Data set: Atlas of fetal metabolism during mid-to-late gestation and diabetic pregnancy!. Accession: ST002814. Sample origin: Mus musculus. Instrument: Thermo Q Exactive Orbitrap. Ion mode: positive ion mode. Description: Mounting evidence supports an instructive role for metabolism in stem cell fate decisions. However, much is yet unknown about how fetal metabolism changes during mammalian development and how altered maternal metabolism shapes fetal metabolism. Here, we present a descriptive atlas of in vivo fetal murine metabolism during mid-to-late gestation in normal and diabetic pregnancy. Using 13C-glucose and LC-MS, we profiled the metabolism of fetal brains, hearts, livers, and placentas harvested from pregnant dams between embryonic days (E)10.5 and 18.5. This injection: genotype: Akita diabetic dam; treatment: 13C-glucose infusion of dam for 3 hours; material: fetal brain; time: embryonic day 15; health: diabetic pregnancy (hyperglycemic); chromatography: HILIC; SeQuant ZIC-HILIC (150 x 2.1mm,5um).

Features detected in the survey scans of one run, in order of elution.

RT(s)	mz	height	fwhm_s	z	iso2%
1081	402.013	1.4e4	27	-	-
1081	286.927	1.4e4	24	-	-
1081	414.847	1.3e4	27	-	-
1081	546.790	8.4e3	17	-	-
1081	396.873	6.1e3	14	-	-
1081	112.050	4.8e3	31	-	-
1085	378.877	2.3e4	20	-	-
1085	530.812	2.1e4	14	-	-
1085	444.849	1.6e4	24	-	-
1085	570.806	1.3e4	24	-	-
1085	636.777	1.3e4	17	-	-
1085	484.842	7.4e3	17	-	-
1085	440.875	7.3e3	48	-	-
1085	678.784	7.0e3	31	-	-
1085	418.869	6.1e3	13	-	-
1085	550.811	5.0e3	17	-	-
1088	405.197	1.4e4	310	-	-
1088	168.043	8.6e3	282	-	-
1088	506.849	8.2e3	17	-	-
1088	562.814	7.3e3	20	-	-
1088	135.080	5.6e3	197	-	-
1088	200.200	5.3e3	96	-	-
1088	81.017	5.1e3	27	-	-
1088	113.071	5.1e3	82	-	-
1091	89.107	1.0e5	320	-	-
1091	159.168	1.2e4	69	-	-
1091	591.355	6.6e3	17	-	-
1095	570.844	8.6e4	31	-	-
1095	446.844	7.6e4	31	-	-
1095	610.862	6.5e4	31	1	-
1095	674.835	6.0e4	24	-	-
1095	698.790	3.2e4	31	-	-
1095	601.844	3.1e4	24	-	-
1095	72.081	2.7e4	320	-	-
1095	937.772	2.7e4	20	-	-
1095	789.817	2.3e4	24	-	-
1095	979.762	2.1e4	24	-	-
1095	780.798	2.0e4	20	-	-
1095	831.809	1.9e4	24	-	-
1095	579.862	1.9e4	27	-	-
1095	760.789	1.5e4	27	-	-
1095	946.791	1.5e4	31	-	-
1095	612.834	1.5e4	24	-	-
1095	928.752	1.3e4	24	-	-
1095	759.319	1.2e4	17	-	-
1095	665.815	1.2e4	24	-	-
1095	517.862	1.2e4	17	-	-
1095	801.309	1.0e4	17	2	-
1095	706.336	1.0e4	14	-	-
1095	812.299	9.3e3	14	-	-
1095	749.798	9.2e3	14	-	-
1095	686.327	8.3e3	17	-	-
1095	664.345	7.2e3	17	-	-
1095	219.098	6.5e3	27	-	-
1095	385.144	5.8e3	20	-	-
1098	526.880	1.4e5	34	1	-
1098	632.844	1.3e5	31	1	-
1098	716.826	1.2e5	27	1	-
1098	486.862	1.0e5	31	1	-
1098	548.862	1.0e5	31	1	-
1098	800.808	9.6e4	27	1	-
1098	424.862	8.7e4	31	-	-
1098	380.872	8.7e4	31	-	-
1098	464.880	8.2e4	31	-	-
1098	884.790	7.6e4	24	1	-
1098	654.825	6.8e4	31	-	-
1098	758.817	5.0e4	24	-	-
1098	968.772	4.6e4	24	1	-
1098	738.807	4.5e4	27	-	-
1098	676.807	4.5e4	31	-	-
1098	663.844	4.4e4	24	-	-
1098	621.853	4.3e4	24	-	-
1098	842.799	4.1e4	24	1	-
1098	727.816	4.0e4	24	-	-
1098	705.835	3.9e4	24	-	-
1098	822.790	3.9e4	24	-	-
1098	590.853	3.8e4	27	-	-
1098	685.826	3.7e4	24	-	-
1098	811.798	3.7e4	24	-	-
1098	906.771	3.7e4	24	-	-
1098	508.844	3.6e4	31	-	-
1098	853.789	3.5e4	20	-	-
1098	643.835	3.5e4	24	-	-
1098	128.937	3.5e4	24	-	-
1098	769.808	3.4e4	24	-	-
1098	614.809	3.1e4	27	-	-
1098	895.780	3.0e4	24	-	-
1098	926.781	2.9e4	24	-	-
1098	552.807	2.9e4	31	-	-
1098	212.032	2.9e4	83	-	-
1098	486.836	2.7e4	31	-	-
1098	559.853	2.2e4	24	-	-
1098	696.817	2.1e4	24	-	-
1098	216.065	2.1e4	51	-	-
1098	530.828	2.1e4	27	-	-
1098	358.891	1.9e4	24	-	-
1098	864.780	1.8e4	17	-	-
1098	873.799	1.8e4	17	-	-
1098	166.974	1.7e4	89	-	-
1098	862.809	1.6e4	24	-	-
